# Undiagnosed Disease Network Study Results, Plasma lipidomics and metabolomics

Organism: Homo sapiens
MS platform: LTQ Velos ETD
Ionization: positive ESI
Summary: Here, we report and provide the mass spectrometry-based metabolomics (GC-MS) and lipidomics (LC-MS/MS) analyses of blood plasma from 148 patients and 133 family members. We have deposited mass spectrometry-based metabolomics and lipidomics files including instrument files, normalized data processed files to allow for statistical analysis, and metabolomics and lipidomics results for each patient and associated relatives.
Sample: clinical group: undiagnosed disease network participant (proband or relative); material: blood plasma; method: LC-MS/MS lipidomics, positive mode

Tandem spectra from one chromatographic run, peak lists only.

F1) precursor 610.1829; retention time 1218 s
147.0658 (38) 149.0450 (155)
167.0558 (21) 221.0847 (307)
225.0433 (22) 239.0954 (100)
266.9993 (98) 281.0515 (197)
285.0100 (227) 299.0622 (142)
326.9661 (23) 344.9772 (36)
355.0705 (1000) 400.9850 (146)
415.0374 (108) 418.9957 (49)
489.0557 (29)

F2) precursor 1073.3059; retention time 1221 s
266.9886 (39) 280.9629 (193)
281.9784 (68) 283.0322 (104)
285.1760 (62) 297.1291 (23)
298.9369 (73) 325.1038 (24)
326.7345 (37) 340.9673 (149)
341.9821 (35) 342.9935 (85)
354.9491 (646) 355.9785 (365)
356.9436 (223) 371.0428 (86)
372.0797 (60) 373.0728 (87)
429.0703 (332) 430.0953 (190)
431.0272 (253) 445.0940 (168)
446.1348 (49) 447.1390 (69)
503.1785 (298) 504.2049 (97)
504.9959 (224) 577.1774 (57)
578.1403 (42) 816.3503 (34)
817.0881 (60) 1022.5318 (34)
1023.1365 (24) 1037.5460 (167)
1038.9841 (1000) 1039.7488 (62)

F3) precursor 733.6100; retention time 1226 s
124.9997 (23) 184.0733 (1000)
185.0769 (280) 186.0778 (106)

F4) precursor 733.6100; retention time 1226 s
184.0695 (1000) 185.1011 (234)
186.0293 (115) 715.5976 (190)

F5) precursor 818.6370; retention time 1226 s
184.0677 (198) 633.6022 (39)
676.8055 (39) 677.6831 (47)
689.8241 (23) 758.4737 (23)
759.5276 (253) 760.5778 (1000)

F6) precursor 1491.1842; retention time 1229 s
731.4976 (553) 745.5166 (39)
760.4904 (908) 774.5028 (95)
943.5382 (1000)

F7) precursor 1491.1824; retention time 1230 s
714.5773 (43) 731.5308 (481)
732.5483 (625) 733.5342 (316)
745.6069 (27) 746.5518 (35)
760.5114 (598) 761.5392 (936)
762.5474 (450) 774.5275 (84)
775.6266 (115) 776.6290 (35)
915.6870 (23) 942.9553 (43)
943.5605 (473) 944.5890 (1000)
945.5928 (621) 1434.0559 (36)

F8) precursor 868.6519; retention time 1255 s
443.3205 (27) 464.5122 (20)
501.7027 (20) 502.3092 (272)
506.3663 (109) 584.3491 (141)
604.3431 (20) 683.5077 (355)
727.6895 (31) 808.5455 (397)
809.4931 (203) 810.5724 (1000)

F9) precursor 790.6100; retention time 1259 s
124.9998 (40) 184.0736 (1000)
185.0771 (435) 186.0779 (430)
187.0816 (96)

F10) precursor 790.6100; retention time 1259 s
184.0378 (1000) 185.0460 (445)
186.0126 (407) 187.0092 (76)

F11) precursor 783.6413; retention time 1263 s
183.9968 (1000) 185.1744 (59)
600.4297 (25) 706.5509 (21)
724.4219 (129) 757.8091 (21)
765.6795 (145)

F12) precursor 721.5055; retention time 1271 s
124.9995 (24) 184.0735 (1000)
185.0775 (109) 186.0778 (23)
280.2999 (137) 281.3035 (23)

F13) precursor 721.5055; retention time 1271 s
183.9340 (1000) 185.0372 (122)
280.2512 (207) 281.3295 (55)
346.3123 (20) 416.2313 (25)
434.2633 (27) 483.2609 (34)
580.5032 (81) 596.4549 (78)
597.5945 (78) 662.4971 (22)
663.5201 (25) 665.4307 (27)

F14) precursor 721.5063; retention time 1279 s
125.0000 (32) 184.0735 (1000)
185.0770 (269) 186.0778 (154)

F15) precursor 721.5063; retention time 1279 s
183.9865 (1000) 184.9619 (303)
185.9964 (179) 479.1764 (55)
480.2523 (60) 481.3687 (23)
506.3361 (25)

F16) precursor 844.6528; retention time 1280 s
184.0550 (88) 502.2219 (26)
659.5350 (235) 661.4469 (67)
695.4972 (22) 702.6395 (34)
725.4448 (44) 784.4263 (72)
785.5016 (1000) 786.5169 (573)
808.5807 (27) 826.5629 (65)

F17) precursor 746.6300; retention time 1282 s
183.9942 (1000) 184.9940 (153)
186.0004 (21) 603.5179 (43)
604.4836 (66) 605.4993 (413)
728.5569 (83)

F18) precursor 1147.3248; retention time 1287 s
281.1849 (84) 285.2441 (58)
343.1580 (23) 355.1761 (353)
356.1375 (55) 429.0041 (196)
430.1901 (151) 431.0186 (100)
446.0786 (48) 447.1176 (79)
503.3276 (25) 505.1769 (33)
577.2993 (34) 925.6963 (28)
1112.1479 (248) 1113.1687 (1000)

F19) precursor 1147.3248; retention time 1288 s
267.1010 (66) 281.9325 (55)
340.9866 (217) 344.9390 (197)
355.1092 (730) 356.1107 (178)
371.0723 (50) 429.0835 (412)
446.0782 (49) 503.2311 (142)
504.0944 (78) 519.2747 (78)
890.0842 (64) 1109.5957 (28)
1110.9175 (74) 1112.2126 (1000)
1113.3954 (177)

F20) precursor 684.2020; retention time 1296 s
147.0658 (84) 149.0450 (317)
167.0556 (47) 207.0327 (90)
221.0846 (458) 223.0638 (70)
225.0432 (292) 239.0953 (153)
266.9993 (86) 281.0516 (186)
285.0100 (207) 295.1031 (27)
299.0621 (138) 324.9867 (38)
341.0180 (1000) 342.9986 (21)
355.0705 (623) 359.0289 (781)
400.9853 (163) 415.0363 (30)
418.9955 (53) 429.0888 (299)
475.0038 (75)

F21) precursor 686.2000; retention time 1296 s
147.0658 (190) 149.0450 (687)
151.0416 (95) 207.0325 (137)
221.0846 (719) 222.0847 (214)
223.0802 (224) 225.0435 (471)
226.0439 (144) 227.0398 (177)
239.0953 (219) 266.9990 (132)
281.0514 (238) 282.0524 (106)
283.0480 (132) 285.0098 (219)
286.0103 (111) 287.0068 (167)
299.0619 (182) 301.0601 (111)
341.0176 (972) 342.0184 (602)
343.0160 (1000) 355.0702 (682)
356.0710 (385) 357.0680 (719)
359.0286 (778) 360.0295 (450)
361.0264 (872) 400.9848 (122)
401.9859 (91) 402.9827 (249)
429.0892 (204) 430.0900 (164)
431.0873 (476) 477.0021 (131)

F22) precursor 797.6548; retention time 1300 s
183.9937 (1000) 184.9730 (133)
414.3322 (23) 506.3144 (42)
528.2274 (22) 656.2615 (76)
657.3508 (124) 675.4895 (41)
738.4923 (77) 739.4598 (40)
755.4672 (408) 768.7919 (24)
779.5696 (73) 780.5860 (177)

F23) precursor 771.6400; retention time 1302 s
184.0191 (1000) 184.9576 (48)
364.3484 (20) 629.6453 (96)
630.5745 (752) 711.6019 (86)
712.6507 (23) 753.6384 (112)

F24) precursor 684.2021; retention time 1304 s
147.0659 (81) 149.0451 (335)
167.0556 (36) 207.0328 (88)
221.0847 (473) 223.0642 (65)
225.0435 (302) 239.0956 (144)
266.2857 (33) 266.9996 (96)
281.0515 (186) 285.0102 (222)
295.1043 (22) 299.0623 (149)
324.9856 (28) 341.0182 (1000)
355.0707 (649) 359.0292 (786)
400.9856 (143) 415.0383 (40)
418.9944 (55) 429.0892 (329)
475.0034 (74) 489.0546 (21)

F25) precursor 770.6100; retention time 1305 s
184.0230 (716) 502.2947 (65)
629.5052 (1000) 710.5038 (131)
711.4933 (40)

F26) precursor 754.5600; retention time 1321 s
294.2508 (21) 295.3463 (25)
361.1915 (154) 362.2034 (277)
363.1880 (177) 392.2158 (681)
393.2258 (1000) 394.1939 (546)
613.4659 (111) 695.5089 (21)
735.5276 (23) 736.4917 (264)

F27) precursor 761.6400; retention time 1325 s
184.0499 (1000) 185.0426 (328)
186.0426 (86) 742.8690 (37)
743.6517 (175)

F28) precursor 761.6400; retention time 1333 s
184.0382 (1000) 185.0317 (325)
185.9828 (100) 742.9047 (31)
743.7377 (188)

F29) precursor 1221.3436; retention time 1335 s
268.1004 (91) 281.1476 (155)
341.0376 (244) 355.2095 (265)
357.2318 (111) 415.2673 (51)
416.1685 (49) 429.0826 (150)
430.2979 (187) 431.2360 (124)
445.3167 (60) 503.2224 (46)
505.1005 (130) 519.3547 (106)
602.6109 (22) 785.1035 (37)
788.6624 (154) 817.5967 (1000)
825.8160 (86) 830.7012 (412)
892.6349 (87) 909.6838 (240)
922.3122 (237) 1020.8982 (48)
1156.7054 (28) 1169.8706 (149)
1186.9708 (780)

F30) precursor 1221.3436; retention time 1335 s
248.8581 (102) 268.9253 (104)
298.8581 (23) 324.8775 (141)
327.9347 (26) 341.0899 (38)
346.7988 (76) 355.0490 (235)
384.8724 (250) 416.0002 (95)
429.1215 (102) 430.0323 (23)
445.1533 (48) 446.4192 (141)
503.1168 (77) 504.0144 (475)
725.3910 (138) 765.6147 (181)
789.6312 (136) 799.7985 (89)
822.5657 (210) 890.0441 (57)
1051.5703 (42) 1170.0896 (49)
1184.4415 (136) 1186.1528 (1000)
